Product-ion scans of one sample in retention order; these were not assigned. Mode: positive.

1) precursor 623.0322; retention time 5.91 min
peak_mz | height
--- | ---
331.945 | 78
351.952 | 46
393.964 | 157
413.971 | 143
415.967 | 131
455.984 | 163
475.990 | 142
477.984 | 284
540.005 | 799
541.008 | 115
558.015 | 270
559.021 | 46
621.431 | 62
623.032 | 999

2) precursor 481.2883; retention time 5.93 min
peak_mz | height
--- | ---
355.215 | 556
356.219 | 146
357.220 | 17
373.227 | 20
461.200 | 6
479.263 | 7
479.309 | 20
481.289 | 999

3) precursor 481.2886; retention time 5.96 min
peak_mz | height
--- | ---
124.914 | 20
137.107 | 18
185.112 | 18
187.090 | 43
315.182 | 29
337.268 | 35
355.215 | 418
356.220 | 107
357.227 | 23
461.201 | 36
478.298 | 18
479.224 | 18
479.307 | 183
481.290 | 999

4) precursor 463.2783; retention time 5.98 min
peak_mz | height
--- | ---
133.077 | 21
161.114 | 17
187.017 | 999
187.089 | 21
188.021 | 76
205.028 | 30
299.222 | 866
300.225 | 176
315.185 | 23
333.229 | 38
461.261 | 63
461.312 | 49
461.356 | 19
463.277 | 217

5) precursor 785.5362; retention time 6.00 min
peak_mz | height
--- | ---
184.053 | 999
331.212 | 137
333.230 | 186
474.378 | 108
495.267 | 429
496.273 | 197
497.281 | 563
498.289 | 266
695.521 | 121
782.521 | 152
782.567 | 132
783.514 | 383
783.576 | 112
785.532 | 378

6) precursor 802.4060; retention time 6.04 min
peak_mz | height
--- | ---
95.021 | 49
113.033 | 263
135.017 | 280
207.084 | 23
225.095 | 23
247.079 | 890
248.082 | 49
359.138 | 999
360.141 | 73
471.194 | 519
472.199 | 48
583.250 | 243
584.254 | 28
695.306 | 157

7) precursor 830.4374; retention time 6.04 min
peak_mz | height
--- | ---
95.019 | 87
113.033 | 999
123.090 | 90
184.054 | 129
207.083 | 66
225.095 | 132
425.224 | 78
427.242 | 98
443.233 | 93
827.523 | 113
827.575 | 85
828.474 | 60
828.522 | 109
830.438 | 253

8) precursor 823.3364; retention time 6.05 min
peak_mz | height
--- | ---
263.054 | 194
375.112 | 928
447.280 | 273
467.302 | 221
487.170 | 754
488.169 | 190
599.220 | 445
652.479 | 354
706.530 | 234
711.281 | 274
774.597 | 290
775.597 | 170
821.558 | 354
823.337 | 999

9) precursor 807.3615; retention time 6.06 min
peak_mz | height
--- | ---
135.018 | 325
184.055 | 114
247.079 | 863
248.081 | 117
359.138 | 999
360.141 | 209
471.193 | 395
472.199 | 75
583.250 | 233
584.253 | 66
695.305 | 119
696.310 | 72
805.516 | 62
807.361 | 425

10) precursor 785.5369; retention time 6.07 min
peak_mz | height
--- | ---
184.053 | 999
185.057 | 66
333.230 | 227
334.235 | 59
383.216 | 44
495.263 | 73
496.272 | 40
497.282 | 335
498.289 | 228
499.294 | 64
599.502 | 39
782.512 | 70
783.512 | 131
785.535 | 326

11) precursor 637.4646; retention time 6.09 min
peak_mz | height
--- | ---
293.131 | 11
307.215 | 12
311.206 | 90
312.207 | 20
321.176 | 12
349.225 | 197
350.228 | 46
353.221 | 128
354.225 | 26
579.359 | 16
634.441 | 17
635.361 | 14
635.417 | 37
637.464 | 999

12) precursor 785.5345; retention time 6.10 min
peak_mz | height
--- | ---
184.054 | 999
185.056 | 57
207.979 | 47
333.230 | 189
495.268 | 120
496.271 | 50
497.286 | 445
498.287 | 214
499.293 | 51
599.506 | 50
685.507 | 42
782.501 | 39
783.518 | 121
785.532 | 188

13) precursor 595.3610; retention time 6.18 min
peak_mz | height
--- | ---
140.992 | 140
275.115 | 81
293.122 | 999
294.126 | 127
310.302 | 106
325.202 | 195
326.204 | 62
567.328 | 147
592.471 | 89
593.280 | 70
593.349 | 82
593.383 | 76
593.438 | 85
595.358 | 581

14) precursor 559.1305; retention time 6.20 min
peak_mz | height
--- | ---
86.067 | 18
151.088 | 18
211.077 | 19
225.041 | 23
245.137 | 18
299.052 | 21
299.120 | 17
301.200 | 17
357.059 | 55
497.319 | 17
556.407 | 20
557.314 | 19
557.381 | 58
559.128 | 999

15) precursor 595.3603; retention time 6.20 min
peak_mz | height
--- | ---
140.991 | 170
293.124 | 999
294.127 | 141
310.300 | 172
311.298 | 95
325.200 | 235
443.233 | 222
444.244 | 84
592.434 | 90
592.469 | 88
593.277 | 233
593.356 | 105
593.432 | 194
595.363 | 563

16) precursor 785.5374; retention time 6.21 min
peak_mz | height
--- | ---
184.054 | 999
185.056 | 63
333.232 | 109
481.293 | 63
495.267 | 110
497.286 | 338
498.289 | 141
599.500 | 90
685.502 | 98
695.526 | 69
696.531 | 55
782.590 | 111
783.521 | 211
785.537 | 170

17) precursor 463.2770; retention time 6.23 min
peak_mz | height
--- | ---
131.022 | 15
165.072 | 6
355.215 | 320
356.220 | 95
357.226 | 14
373.227 | 14
374.231 | 6
461.312 | 5
463.277 | 999

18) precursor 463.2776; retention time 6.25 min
peak_mz | height
--- | ---
131.023 | 14
355.215 | 371
356.219 | 88
357.224 | 14
373.225 | 13
463.277 | 999

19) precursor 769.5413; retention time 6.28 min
peak_mz | height
--- | ---
187.017 | 70
317.234 | 532
318.238 | 94
319.241 | 16
479.271 | 26
480.278 | 14
481.289 | 999
482.295 | 666
483.298 | 190
484.306 | 29
732.584 | 13
750.598 | 13
767.528 | 20
769.541 | 473

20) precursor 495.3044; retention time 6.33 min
peak_mz | height
--- | ---
131.048 | 13
162.095 | 15
181.063 | 13
236.134 | 213
337.262 | 17
355.215 | 285
356.217 | 68
380.385 | 20
406.398 | 26
463.277 | 17
480.363 | 27
493.317 | 28
493.382 | 123
495.305 | 999

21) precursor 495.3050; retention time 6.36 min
peak_mz | height
--- | ---
173.000 | 5
236.133 | 78
337.270 | 11
339.283 | 5
355.215 | 280
356.218 | 84
373.229 | 14
380.384 | 13
406.392 | 13
463.279 | 10
480.371 | 6
481.373 | 6
493.324 | 15
495.304 | 999

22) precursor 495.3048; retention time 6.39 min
peak_mz | height
--- | ---
109.074 | 23
236.133 | 345
237.137 | 37
307.101 | 18
337.264 | 36
355.216 | 471
356.219 | 144
373.226 | 29
380.378 | 29
406.399 | 29
463.271 | 19
480.364 | 31
493.324 | 54
495.306 | 999

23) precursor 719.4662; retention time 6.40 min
peak_mz | height
--- | ---
109.078 | 109
120.941 | 327
135.093 | 140
575.502 | 148
576.501 | 164
599.503 | 771
600.503 | 297
601.515 | 249
621.489 | 999
622.491 | 444
623.494 | 182
717.443 | 170
717.511 | 145
719.467 | 646

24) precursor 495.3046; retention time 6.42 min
peak_mz | height
--- | ---
123.088 | 77
137.108 | 74
154.987 | 75
181.062 | 89
236.134 | 929
237.136 | 126
337.262 | 112
355.217 | 448
356.219 | 250
357.192 | 67
406.406 | 108
480.364 | 142
493.250 | 81
495.305 | 999

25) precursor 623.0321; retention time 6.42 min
peak_mz | height
--- | ---
331.944 | 100
351.955 | 76
393.964 | 182
413.969 | 108
415.966 | 87
455.982 | 164
457.975 | 58
475.990 | 188
477.985 | 349
478.988 | 53
540.004 | 882
541.004 | 93
558.017 | 266
623.032 | 999

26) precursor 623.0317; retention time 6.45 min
peak_mz | height
--- | ---
331.944 | 66
351.949 | 98
393.965 | 146
411.974 | 41
413.968 | 119
415.966 | 92
455.984 | 158
457.976 | 51
475.988 | 142
477.986 | 289
540.003 | 737
541.006 | 81
558.013 | 230
623.031 | 999

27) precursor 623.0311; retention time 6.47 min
peak_mz | height
--- | ---
331.943 | 90
351.952 | 66
393.963 | 192
413.972 | 55
415.966 | 130
455.982 | 147
457.979 | 43
475.990 | 161
477.985 | 266
540.004 | 855
541.004 | 78
558.014 | 269
621.445 | 40
623.031 | 999

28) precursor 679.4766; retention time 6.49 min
peak_mz | height
--- | ---
97.036 | 9
132.078 | 14
315.186 | 11
343.214 | 13
349.226 | 140
350.225 | 23
353.221 | 243
354.226 | 69
379.200 | 10
591.428 | 18
676.515 | 21
677.445 | 25
677.487 | 30
679.476 | 999

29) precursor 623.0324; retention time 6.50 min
peak_mz | height
--- | ---
125.967 | 47
331.942 | 69
351.949 | 55
393.963 | 136
413.969 | 105
415.967 | 121
455.983 | 143
475.991 | 175
477.985 | 272
540.003 | 817
541.006 | 86
558.015 | 249
621.430 | 57
623.032 | 999

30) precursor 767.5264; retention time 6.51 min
peak_mz | height
--- | ---
184.051 | 64
315.224 | 139
317.232 | 166
437.189 | 57
477.249 | 62
479.272 | 112
480.282 | 112
481.289 | 999
482.295 | 411
497.281 | 70
764.542 | 61
765.526 | 157
765.578 | 65
767.520 | 313

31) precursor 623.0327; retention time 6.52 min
peak_mz | height
--- | ---
289.930 | 79
331.944 | 120
351.952 | 70
393.960 | 217
413.971 | 132
415.967 | 93
455.982 | 125
457.982 | 62
475.991 | 199
477.985 | 294
540.004 | 779
541.009 | 107
558.017 | 294
623.031 | 999

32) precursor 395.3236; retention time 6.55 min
peak_mz | height
--- | ---
69.037 | 356
83.056 | 468
157.079 | 628
159.094 | 512
197.114 | 573
199.131 | 611
209.116 | 348
211.130 | 999
225.146 | 447
237.146 | 357
251.165 | 863
253.181 | 450
377.310 | 423
395.323 | 438

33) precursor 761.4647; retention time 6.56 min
peak_mz | height
--- | ---
154.987 | 88
184.053 | 999
333.230 | 89
337.261 | 91
459.230 | 231
460.236 | 96
477.260 | 109
575.505 | 308
576.507 | 182
599.505 | 154
600.510 | 292
601.511 | 164
758.576 | 162
759.448 | 102

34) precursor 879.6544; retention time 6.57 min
peak_mz | height
--- | ---
135.089 | 22
184.053 | 107
378.314 | 30
433.297 | 21
449.299 | 48
451.313 | 999
452.314 | 313
453.321 | 51
457.230 | 44
469.323 | 23
876.612 | 38
877.577 | 26
877.619 | 43
879.645 | 21

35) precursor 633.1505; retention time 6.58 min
peak_mz | height
--- | ---
73.015 | 13
223.046 | 20
225.032 | 11
227.019 | 13
286.993 | 13
299.049 | 11
301.049 | 23
355.057 | 10
356.061 | 28
357.053 | 29
630.390 | 11
630.495 | 11
631.459 | 36
633.149 | 999

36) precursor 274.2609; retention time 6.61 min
peak_mz | height
--- | ---
88.046 | 48
102.062 | 58
105.042 | 57
106.060 | 50
109.074 | 60
133.078 | 63
230.234 | 49
233.117 | 53
256.246 | 191
274.261 | 999

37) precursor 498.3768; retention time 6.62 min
peak_mz | height
--- | ---
123.056 | 41
162.031 | 30
175.126 | 35
181.066 | 42
209.060 | 41
236.134 | 999
237.137 | 149
337.263 | 86
480.364 | 140
481.375 | 37
495.261 | 30
495.342 | 30
496.376 | 36
498.372 | 537

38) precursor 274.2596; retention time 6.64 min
peak_mz | height
--- | ---
88.043 | 80
107.066 | 55
149.073 | 55
173.068 | 64
191.061 | 63
230.124 | 135
233.117 | 69
254.234 | 82
256.249 | 255
274.261 | 999

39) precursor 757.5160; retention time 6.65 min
peak_mz | height
--- | ---
95.056 | 59
154.988 | 48
184.053 | 596
185.058 | 48
263.222 | 91
337.267 | 59
573.491 | 85
575.503 | 164
576.500 | 52
599.503 | 999
600.505 | 414
601.506 | 64
669.511 | 61
671.527 | 49

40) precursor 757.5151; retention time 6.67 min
peak_mz | height
--- | ---
107.057 | 69
135.091 | 66
184.053 | 438
263.223 | 159
337.265 | 95
573.487 | 148
574.487 | 107
575.501 | 288
577.513 | 69
599.505 | 999
600.507 | 407
601.512 | 114
669.516 | 78
671.517 | 67

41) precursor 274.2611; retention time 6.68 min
peak_mz | height
--- | ---
88.047 | 52
106.063 | 107
191.066 | 82
230.131 | 55
256.251 | 120
274.260 | 999

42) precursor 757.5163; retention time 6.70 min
peak_mz | height
--- | ---
109.073 | 98
154.987 | 107
184.054 | 761
263.224 | 248
337.265 | 127
409.230 | 113
410.235 | 90
573.485 | 281
574.487 | 103
575.504 | 277
576.503 | 96
599.502 | 999
600.507 | 621
601.510 | 169

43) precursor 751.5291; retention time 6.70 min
peak_mz | height
--- | ---
187.017 | 287
299.223 | 146
409.227 | 45
463.276 | 999
464.282 | 525
465.289 | 120
481.287 | 31
599.501 | 75
651.473 | 33
653.478 | 28
655.489 | 46
749.469 | 33
749.520 | 26
751.532 | 215

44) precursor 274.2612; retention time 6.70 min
peak_mz | height
--- | ---
88.048 | 148
91.025 | 103
105.048 | 75
106.059 | 136
148.064 | 52
230.233 | 50
256.251 | 259
274.260 | 999

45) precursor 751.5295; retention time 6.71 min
peak_mz | height
--- | ---
187.017 | 528
299.222 | 173
463.278 | 999
464.285 | 584
465.289 | 116
481.290 | 114
599.502 | 136
651.459 | 101
653.476 | 112
655.486 | 90
656.500 | 86
732.584 | 77
749.493 | 105
751.531 | 280

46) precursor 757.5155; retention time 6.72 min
peak_mz | height
--- | ---
81.040 | 68
95.057 | 77
121.074 | 56
184.053 | 491
245.216 | 67
263.223 | 199
337.260 | 162
573.489 | 239
574.490 | 166
575.502 | 340
599.503 | 999
600.510 | 305
601.512 | 209
669.507 | 95

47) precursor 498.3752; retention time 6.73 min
peak_mz | height
--- | ---
123.015 | 51
144.080 | 73
162.027 | 51
184.869 | 69
184.961 | 70
236.134 | 999
237.134 | 133
295.178 | 49
337.265 | 76
480.370 | 94
481.371 | 60
495.291 | 86
496.305 | 138
498.375 | 739

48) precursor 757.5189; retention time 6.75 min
peak_mz | height
--- | ---
123.090 | 84
135.091 | 65
184.053 | 594
263.221 | 110
337.266 | 70
413.256 | 73
573.486 | 241
574.486 | 121
575.499 | 204
576.507 | 92
599.503 | 999
600.506 | 407
601.515 | 109
755.498 | 69

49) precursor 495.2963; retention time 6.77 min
peak_mz | height
--- | ---
161.111 | 30
182.876 | 38
184.871 | 36
209.061 | 39
236.134 | 567
237.135 | 35
309.155 | 29
337.264 | 122
463.276 | 49
480.363 | 41
493.204 | 42
493.235 | 69
493.365 | 32
495.296 | 999

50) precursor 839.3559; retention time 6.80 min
peak_mz | height
--- | ---
122.070 | 14
184.053 | 207
293.001 | 16
360.312 | 20
559.208 | 27
593.401 | 17
619.390 | 28
637.394 | 665
638.395 | 304
639.400 | 102
836.601 | 24
837.577 | 20
837.639 | 26
839.357 | 999

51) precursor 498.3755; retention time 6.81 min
peak_mz | height
--- | ---
144.077 | 53
179.084 | 37
195.082 | 42
205.075 | 37
210.083 | 37
236.133 | 999
237.094 | 53
237.134 | 55
238.145 | 50
337.266 | 190
437.242 | 38
480.360 | 75
495.375 | 40
498.375 | 719

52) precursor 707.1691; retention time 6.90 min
peak_mz | height
--- | ---
123.023 | 15
133.079 | 16
223.045 | 17
224.050 | 15
277.197 | 19
355.058 | 14
357.057 | 18
365.100 | 15
467.366 | 14
595.468 | 14
613.479 | 30
704.480 | 20
705.532 | 61
707.173 | 999

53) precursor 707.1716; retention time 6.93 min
peak_mz | height
--- | ---
123.015 | 19
162.031 | 14
277.206 | 23
285.210 | 13
297.128 | 16
356.062 | 15
357.062 | 17
360.018 | 13
467.370 | 16
589.512 | 13
613.488 | 24
705.489 | 22
705.536 | 36
707.171 | 999

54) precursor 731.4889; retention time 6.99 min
peak_mz | height
--- | ---
140.992 | 294
325.203 | 448
415.203 | 261
416.207 | 91
443.236 | 999
444.239 | 264
461.244 | 138
575.502 | 161
597.489 | 245
598.488 | 96
619.468 | 314
620.472 | 107
717.443 | 172
731.485 | 279

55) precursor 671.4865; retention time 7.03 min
peak_mz | height
--- | ---
95.059 | 27
154.988 | 29
181.065 | 27
195.082 | 20
223.081 | 22
319.212 | 111
333.191 | 42
375.240 | 42
376.247 | 25
575.498 | 56
576.495 | 18
669.360 | 24
669.472 | 127
671.487 | 999

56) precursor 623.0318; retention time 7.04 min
peak_mz | height
--- | ---
248.965 | 58
331.943 | 61
351.950 | 88
393.963 | 243
413.969 | 79
415.964 | 146
455.982 | 150
475.992 | 173
477.985 | 380
478.975 | 60
540.002 | 898
541.005 | 121
558.016 | 226
623.031 | 999

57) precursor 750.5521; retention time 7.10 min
peak_mz | height
--- | ---
750.552 | 999

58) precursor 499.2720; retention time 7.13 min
peak_mz | height
--- | ---
123.015 | 28
133.082 | 23
144.079 | 21
176.044 | 21
179.047 | 31
184.875 | 16
236.133 | 328
237.134 | 57
255.107 | 21
367.166 | 18
480.357 | 39
497.275 | 47
497.381 | 41
499.270 | 999

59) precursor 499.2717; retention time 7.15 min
peak_mz | height
--- | ---
75.012 | 33
184.874 | 22
200.959 | 23
236.134 | 475
237.093 | 34
237.136 | 82
293.118 | 23
365.096 | 24
480.363 | 82
481.361 | 24
497.198 | 26
497.277 | 30
497.376 | 38
499.270 | 999

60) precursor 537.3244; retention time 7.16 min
peak_mz | height
--- | ---
237.090 | 133
253.028 | 559
264.256 | 118
281.284 | 266
282.266 | 529
309.093 | 999
310.096 | 226
365.157 | 785
366.164 | 234
421.223 | 162
497.272 | 96
499.273 | 988
500.273 | 295
535.365 | 110

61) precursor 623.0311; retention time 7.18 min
peak_mz | height
--- | ---
274.917 | 60
289.934 | 64
331.941 | 99
393.962 | 253
395.965 | 69
413.972 | 107
415.967 | 102
455.980 | 225
475.989 | 165
477.982 | 283
540.003 | 810
541.007 | 138
558.016 | 232
623.032 | 999

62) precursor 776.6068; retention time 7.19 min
peak_mz | height
--- | ---
137.034 | 26
236.135 | 59
478.351 | 24
480.362 | 26
496.361 | 170
497.369 | 68
498.375 | 176
499.380 | 49
758.596 | 999
759.600 | 503
760.606 | 162
773.580 | 49
774.573 | 30
776.610 | 30

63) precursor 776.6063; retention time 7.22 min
peak_mz | height
--- | ---
184.053 | 43
236.133 | 82
355.059 | 38
478.349 | 45
496.360 | 287
497.370 | 56
498.373 | 227
499.376 | 48
661.479 | 35
758.594 | 999
759.600 | 663
760.600 | 145
773.579 | 45
774.569 | 41

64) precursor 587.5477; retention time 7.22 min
peak_mz | height
--- | ---
105.040 | 13
123.018 | 17
140.992 | 13
176.047 | 21
193.066 | 17
195.082 | 15
237.092 | 16
275.184 | 14
329.147 | 16
529.460 | 14
584.285 | 14
585.281 | 13
585.484 | 23
587.548 | 999

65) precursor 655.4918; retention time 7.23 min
peak_mz | height
--- | ---
119.061 | 37
137.033 | 23
223.075 | 19
237.094 | 19
282.266 | 21
301.204 | 26
310.298 | 24
319.215 | 77
320.220 | 25
327.322 | 23
337.267 | 35
375.243 | 31
653.467 | 26
655.492 | 999

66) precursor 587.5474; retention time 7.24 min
peak_mz | height
--- | ---
137.031 | 9
181.064 | 9
184.961 | 9
209.059 | 13
235.119 | 8
247.084 | 9
277.130 | 10
283.254 | 8
309.153 | 9
527.438 | 9
585.261 | 9
585.477 | 25
587.547 | 999

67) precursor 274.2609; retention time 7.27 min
peak_mz | height
--- | ---
88.044 | 88
102.065 | 41
105.042 | 56
106.059 | 101
155.062 | 52
254.232 | 50
256.250 | 334
274.260 | 999

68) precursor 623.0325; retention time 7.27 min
peak_mz | height
--- | ---
282.266 | 79
331.945 | 74
351.950 | 108
353.945 | 69
393.963 | 149
415.968 | 170
455.980 | 186
475.993 | 165
477.985 | 262
540.005 | 999
541.006 | 157
558.015 | 328
621.412 | 108
623.033 | 979

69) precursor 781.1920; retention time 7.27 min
peak_mz | height
--- | ---
184.054 | 70
207.977 | 15
223.047 | 15
355.058 | 22
356.059 | 24
357.060 | 20
497.362 | 25
498.380 | 17
499.371 | 20
759.599 | 129
760.600 | 59
761.617 | 14
777.562 | 15
781.191 | 999

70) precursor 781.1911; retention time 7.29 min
peak_mz | height
--- | ---
176.045 | 11
184.055 | 55
300.044 | 11
355.059 | 16
356.060 | 17
357.059 | 34
437.193 | 13
497.360 | 13
759.599 | 92
760.597 | 51
761.603 | 20
778.565 | 12
779.512 | 13
781.190 | 999

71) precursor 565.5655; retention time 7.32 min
peak_mz | height
--- | ---
132.079 | 31
281.281 | 244
282.267 | 999
283.271 | 293
284.277 | 31
299.293 | 281
309.315 | 233
310.301 | 944
311.302 | 180
327.328 | 280
328.329 | 60
563.317 | 37
563.375 | 42
565.563 | 98

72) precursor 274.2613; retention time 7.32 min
peak_mz | height
--- | ---
88.046 | 88
106.058 | 111
117.044 | 44
178.059 | 31
191.067 | 55
230.124 | 37
230.234 | 41
233.120 | 56
254.235 | 47
256.250 | 127
272.140 | 47
274.260 | 999

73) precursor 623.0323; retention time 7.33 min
peak_mz | height
--- | ---
282.263 | 116
299.292 | 96
310.299 | 110
393.965 | 118
395.959 | 96
413.965 | 89
415.969 | 157
455.986 | 115
475.988 | 236
477.983 | 299
540.004 | 941
558.018 | 261
621.417 | 115
623.030 | 999

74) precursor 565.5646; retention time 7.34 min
peak_mz | height
--- | ---
184.961 | 19
281.281 | 192
282.266 | 817
283.270 | 267
284.276 | 28
299.294 | 227
300.295 | 65
309.316 | 156
310.299 | 999
311.304 | 241
312.307 | 43
327.326 | 255
328.326 | 48
565.564 | 117

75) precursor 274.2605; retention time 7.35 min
peak_mz | height
--- | ---
88.047 | 129
102.062 | 62
106.060 | 94
203.068 | 48
205.081 | 45
215.101 | 54
228.149 | 43
230.111 | 60
230.237 | 50
254.232 | 64
256.251 | 460
257.251 | 58
274.261 | 999

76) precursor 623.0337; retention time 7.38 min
peak_mz | height
--- | ---
282.266 | 245
283.272 | 88
310.299 | 282
311.305 | 89
327.324 | 113
393.966 | 164
455.983 | 129
475.987 | 206
477.987 | 245
540.003 | 832
558.020 | 194
565.562 | 136
621.443 | 96
623.035 | 999

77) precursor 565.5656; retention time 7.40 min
peak_mz | height
--- | ---
281.281 | 188
282.266 | 952
283.270 | 150
284.271 | 16
299.295 | 261
300.297 | 54
309.315 | 223
310.300 | 999
311.302 | 226
312.304 | 29
327.326 | 255
328.329 | 69
563.389 | 25
565.569 | 82

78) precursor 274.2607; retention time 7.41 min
peak_mz | height
--- | ---
88.044 | 58
100.046 | 48
102.064 | 59
103.026 | 39
106.060 | 120
124.065 | 35
149.070 | 35
230.125 | 47
230.229 | 73
233.115 | 34
254.234 | 43
256.249 | 202
274.261 | 999

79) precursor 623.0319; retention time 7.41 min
peak_mz | height
--- | ---
282.269 | 150
310.301 | 135
331.942 | 109
393.962 | 139
413.969 | 101
415.961 | 65
455.990 | 105
475.991 | 163
477.985 | 259
540.005 | 741
541.011 | 95
558.018 | 247
565.568 | 77
623.033 | 999

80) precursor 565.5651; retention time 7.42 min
peak_mz | height
--- | ---
122.070 | 22
281.283 | 156
282.266 | 999
283.270 | 174
284.275 | 38
299.294 | 209
300.296 | 78
309.317 | 231
310.300 | 967
311.304 | 262
312.309 | 29
327.327 | 208
328.330 | 61
565.563 | 53

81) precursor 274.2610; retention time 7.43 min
peak_mz | height
--- | ---
88.045 | 105
106.058 | 39
148.089 | 37
191.068 | 34
230.125 | 41
254.233 | 65
256.250 | 228
274.260 | 999

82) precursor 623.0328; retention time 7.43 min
peak_mz | height
--- | ---
282.268 | 130
299.292 | 127
310.298 | 96
331.941 | 80
393.964 | 121
413.968 | 140
455.982 | 193
475.984 | 84
477.983 | 304
540.003 | 905
541.010 | 106
558.012 | 287
621.447 | 120
623.032 | 999

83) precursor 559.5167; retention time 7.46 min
peak_mz | height
--- | ---
123.017 | 64
162.029 | 54
176.045 | 43
181.064 | 33
184.869 | 30
217.030 | 34
311.282 | 30
329.143 | 30
429.142 | 30
499.277 | 29
557.414 | 41
557.455 | 53
557.488 | 56
559.515 | 999

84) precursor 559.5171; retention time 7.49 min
peak_mz | height
--- | ---
86.067 | 43
121.040 | 38
122.070 | 32
123.018 | 57
123.054 | 30
137.033 | 39
181.059 | 54
282.269 | 67
459.304 | 31
499.294 | 31
557.302 | 32
557.359 | 50
557.484 | 227
559.515 | 999

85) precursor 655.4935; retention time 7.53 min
peak_mz | height
--- | ---
123.016 | 38
176.044 | 28
225.056 | 24
282.262 | 29
310.298 | 48
319.212 | 105
327.323 | 27
337.262 | 41
339.286 | 24
375.245 | 45
376.247 | 26
653.275 | 21
653.592 | 25
655.492 | 999

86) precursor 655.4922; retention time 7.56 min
peak_mz | height
--- | ---
175.015 | 15
197.060 | 15
209.064 | 11
237.095 | 13
282.272 | 16
299.294 | 14
319.216 | 124
320.220 | 22
338.270 | 12
375.242 | 55
376.245 | 18
393.225 | 13
653.366 | 11
655.493 | 999

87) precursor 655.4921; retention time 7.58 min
peak_mz | height
--- | ---
137.034 | 12
282.267 | 19
299.294 | 25
309.312 | 13
317.198 | 17
319.214 | 212
320.216 | 45
337.264 | 49
338.263 | 12
359.248 | 13
375.245 | 68
376.244 | 21
653.397 | 11
655.492 | 999

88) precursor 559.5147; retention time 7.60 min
peak_mz | height
--- | ---
123.015 | 53
124.015 | 38
176.044 | 55
184.974 | 27
197.060 | 51
203.084 | 25
271.097 | 32
445.356 | 29
499.273 | 31
501.458 | 42
557.294 | 26
557.370 | 32
557.486 | 249
559.515 | 999

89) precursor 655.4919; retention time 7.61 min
peak_mz | height
--- | ---
123.017 | 25
181.067 | 27
237.092 | 22
282.264 | 26
310.305 | 39
319.214 | 184
328.333 | 31
337.266 | 29
341.191 | 23
375.241 | 106
376.239 | 37
437.190 | 30
653.363 | 23
655.493 | 999

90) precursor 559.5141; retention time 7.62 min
peak_mz | height
--- | ---
86.069 | 22
146.889 | 28
221.100 | 22
237.094 | 29
253.132 | 26
284.251 | 21
295.143 | 22
365.103 | 30
497.378 | 22
499.281 | 22
557.310 | 25
557.394 | 35
557.490 | 184
559.515 | 999

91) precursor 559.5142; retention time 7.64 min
peak_mz | height
--- | ---
123.016 | 47
162.028 | 34
176.048 | 24
179.047 | 21
197.059 | 51
233.104 | 18
313.145 | 22
499.271 | 22
501.458 | 30
502.470 | 23
557.330 | 24
557.376 | 18
557.487 | 134
559.515 | 999

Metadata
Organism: Cortinarius anomalus
Instrument: impact HD
Material: mushroom fruiting body tissue
Extract: methanol
Setting: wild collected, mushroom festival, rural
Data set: Mount Pisgah Mushrooms 2019 Samples
